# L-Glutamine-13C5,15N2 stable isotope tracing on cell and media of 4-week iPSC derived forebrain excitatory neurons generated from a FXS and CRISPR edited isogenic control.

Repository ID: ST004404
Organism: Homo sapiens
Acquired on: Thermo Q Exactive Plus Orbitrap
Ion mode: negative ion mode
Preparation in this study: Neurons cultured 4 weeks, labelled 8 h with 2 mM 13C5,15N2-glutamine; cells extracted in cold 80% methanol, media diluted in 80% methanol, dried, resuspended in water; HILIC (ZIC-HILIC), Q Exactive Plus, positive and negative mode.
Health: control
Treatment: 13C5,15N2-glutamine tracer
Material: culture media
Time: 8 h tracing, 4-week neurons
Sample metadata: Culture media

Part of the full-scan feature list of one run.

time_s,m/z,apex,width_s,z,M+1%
709,117.020,1.1e6,9,-,-
709,94.003,1.0e6,6,-,-
709,76.003,6.3e5,10,-,-
709,155.035,5.2e5,10,-,-
709,76.987,4.9e5,6,-,-
709,170.046,3.7e5,13,-,-
709,119.035,3.7e5,9,-,-
709,109.003,3.2e5,7,-,-
709,182.056,3.1e5,9,-,-
709,168.041,2.9e5,9,-,-
709,174.041,2.9e5,12,-,-
709,141.020,2.7e5,9,-,-
709,136.014,2.6e5,13,-,-
709,201.089,2.5e5,13,-,-
709,187.073,2.5e5,9,-,-
709,218.104,2.4e5,13,-,-
709,124.014,2.4e5,12,-,-
709,146.046,2.3e5,13,-,-
709,164.057,2.2e5,12,-,-
709,207.052,2.2e5,9,-,-
709,217.084,2.2e5,10,-,-
709,198.042,2.1e5,7,-,-
709,121.003,2.0e5,12,-,-
709,134.054,2.0e5,9,-,-
709,171.031,1.9e5,9,-,-
709,204.077,1.9e5,9,-,-
709,192.088,1.9e5,7,-,-
709,72.008,1.8e5,29,-,-
709,186.041,1.8e5,10,-,-
709,132.031,1.8e5,6,-,-
709,152.082,1.8e5,9,-,-
709,179.093,1.7e5,6,-,-
709,195.052,1.7e5,9,-,-
709,96.019,1.6e5,9,-,-
709,187.098,1.6e5,9,-,-
709,112.003,1.6e5,6,-,-
709,176.093,1.6e5,7,-,-
709,148.014,1.5e5,6,-,-
709,192.041,1.5e5,9,-,-
709,170.072,1.5e5,9,-,-
709,204.052,1.5e5,10,-,-
709,156.031,1.5e5,9,-,-
709,188.065,1.4e5,12,-,-
709,99.055,1.4e5,10,-,-
711,225.089,5.8e5,10,-,-
711,243.100,5.4e5,7,1,4
711,241.084,5.2e5,7,-,-
711,232.084,4.8e5,6,-,-
711,226.073,4.8e5,7,-,-
711,255.100,4.7e5,7,-,-
711,134.046,4.2e5,9,-,-
711,240.089,3.9e5,7,-,-
711,239.105,3.3e5,7,-,-
711,244.084,3.2e5,9,-,-
711,242.105,3.1e5,13,1,5
711,220.084,3.0e5,6,-,-
711,227.105,2.7e5,6,-,-
711,215.068,2.5e5,9,-,-
711,223.074,2.5e5,10,-,-
711,216.052,2.4e5,9,-,-
711,231.089,2.3e5,7,-,-
711,131.060,2.2e5,9,-,-
711,187.081,2.1e5,7,-,-
711,214.109,2.0e5,9,-,-
711,252.100,2.0e5,10,-,-
711,119.048,1.9e5,6,-,-
711,254.105,1.9e5,8,-,-
711,226.085,1.8e5,6,-,-
711,256.095,1.7e5,7,-,-
711,233.104,1.7e5,7,-,-
711,165.066,1.7e5,13,-,-
711,235.083,1.6e5,9,-,-
711,203.068,1.6e5,12,-,-
711,208.062,1.5e5,9,-,-
711,202.062,1.4e5,9,-,-
712,240.871,2.9e5,43,-,-
715,158.943,1.6e5,10,-,-
716,121.028,4.4e5,19,-,-
716,311.169,2.3e5,69,-,-
716,130.050,1.5e5,10,-,-
718,96.976,2.1e5,37,-,-
718,170.996,1.8e5,56,-,-
718,162.959,1.7e5,16,-,-
718,234.872,1.7e5,42,-,-
718,169.097,1.6e5,50,-,-
719,154.946,2.4e5,24,-,-
721,189.041,4.6e5,34,-,-
721,156.041,1.6e5,7,-,-
722,93.044,3.1e5,34,-,-
722,175.025,1.9e5,19,-,-
723,134.046,3.8e5,6,-,-
723,83.013,1.4e5,71,-,-
725,117.020,8.9e5,10,-,-
725,220.101,5.9e5,58,-,-
725,90.970,2.0e5,102,-,-
726,172.957,8.4e5,30,-,-
728,205.159,2.5e5,228,-,-
729,135.030,1.1e6,34,-,-
729,228.089,1.0e6,4,1,12
729,205.073,9.6e5,34,-,-
